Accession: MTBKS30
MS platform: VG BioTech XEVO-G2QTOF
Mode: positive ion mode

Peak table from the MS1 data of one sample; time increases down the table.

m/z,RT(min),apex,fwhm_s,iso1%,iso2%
205.196,6.30,2.4e2,4,-,-
271.209,6.30,2.1e2,3,-,-
253.194,6.30,1.8e2,7,-,-
472.265,6.30,1.5e2,6,-,-
677.226,6.30,1.2e2,7,-,-
363.126,6.30,4.7e2,6,-,-
553.260,6.30,3.5e2,8,-,-
439.291,6.30,3.4e2,8,-,-
659.381,6.30,3.2e2,3,-,-
600.298,6.30,2.5e2,9,-,-
457.297,6.30,1.8e2,8,-,-
249.061,6.30,1.6e2,15,-,-
293.225,6.30,1.5e2,7,-,-
596.307,6.30,1.4e2,3,-,-
489.277,6.31,6.0e2,8,-,-
733.371,6.31,3.0e2,5,51,-
287.201,6.31,2.9e2,4,-,-
345.241,6.31,1.2e2,9,-,-
549.269,6.32,5.2e2,14,-,-
123.116,6.32,1.6e2,5,-,-
90.506,6.32,1.3e2,12,-,-
217.196,6.32,2.4e2,9,-,-
441.303,6.34,6.8e2,5,-,-
471.287,6.34,6.6e2,6,-,-
158.961,6.34,5.2e2,32,-,-
393.220,6.34,3.9e2,6,-,-
187.096,6.34,2.9e2,5,-,-
147.118,6.34,2.4e2,8,-,-
421.267,6.34,1.9e2,6,-,-
445.257,6.34,1.6e2,10,-,-
623.249,6.34,1.5e2,12,-,-
501.321,6.34,1.4e2,7,-,-
191.142,6.34,1.3e2,11,-,-
472.277,6.37,6.1e2,5,-,-
409.307,6.37,2.2e2,12,-,-
231.174,6.37,1.9e2,9,-,-
677.246,6.37,1.8e2,7,-,-
201.171,6.37,1.5e2,8,-,-
434.247,6.39,4.3e2,8,-,-
301.213,6.39,3.3e2,5,-,-
439.277,6.39,3.1e2,6,-,-
265.156,6.39,2.2e2,5,-,-
590.280,6.39,2.0e2,8,-,-
309.185,6.39,1.7e2,5,-,-
169.124,6.39,1.3e2,6,-,-
415.228,6.40,7.7e2,4,36,-
1155.051,6.40,2.2e2,6,-,-
1011.479,6.40,1.9e2,5,-,-
159.116,6.40,1.4e2,7,-,-
139.076,6.40,1.2e2,4,-,-
223.206,6.40,1.2e2,9,-,-
553.302,6.42,2.1e2,11,-,-
536.300,6.42,1.8e2,7,-,-
501.243,6.42,1.7e2,13,-,-
130.966,6.42,1.6e2,14,-,-
215.183,6.42,1.4e2,4,-,-
609.272,6.43,5.1e2,20,-,-
187.057,6.43,3.8e2,4,-,-
1075.528,6.43,3.0e2,3,-,-
153.128,6.43,2.4e2,18,-,-
602.321,6.43,1.3e2,9,-,-
128.950,6.43,1.2e2,9,-,-
319.234,6.43,1.2e2,8,-,-
270.229,6.44,3.8e2,4,-,-
110.019,6.44,3.4e2,8,-,-
571.187,6.44,2.8e2,4,-,-
517.274,6.44,2.1e2,5,-,-
405.280,6.45,5.0e2,8,-,-
525.268,6.45,4.8e2,3,-,-
205.070,6.45,4.3e2,4,-,-
1073.530,6.45,4.0e2,5,-,-
567.230,6.45,2.7e2,3,-,-
255.211,6.45,2.3e2,5,-,-
533.346,6.45,1.7e2,7,-,-
156.992,6.45,1.3e2,5,-,-
689.366,6.45,1.2e2,4,-,-
467.246,6.46,2.6e2,6,-,-
709.375,6.46,2.3e2,7,-,-
893.448,6.46,2.3e2,3,51,-
610.281,6.46,1.8e2,8,-,-
424.291,6.46,1.7e2,14,-,-
269.189,6.46,1.7e2,4,-,-
145.048,6.46,1.2e2,6,-,-
625.252,6.47,5.5e2,3,-,-
459.306,6.47,2.0e2,8,-,-
765.369,6.47,5.2e2,4,-,-
453.255,6.47,3.3e2,3,-,-
177.053,6.47,3.1e2,8,-,-
183.101,6.47,2.9e2,6,-,-
767.370,6.47,2.2e2,4,-,-
607.260,6.47,1.4e2,6,-,-
285.277,6.47,1.4e2,6,-,-
295.232,6.47,1.4e2,6,-,-
97.029,6.47,1.2e2,7,-,-
782.388,6.48,5.7e2,4,-,-
467.239,6.48,3.2e2,8,-,-
109.027,6.48,1.9e2,9,-,-
691.370,6.51,6.0e2,4,-,-
426.312,6.51,5.5e2,5,-,-
534.337,6.51,5.2e2,5,42,-
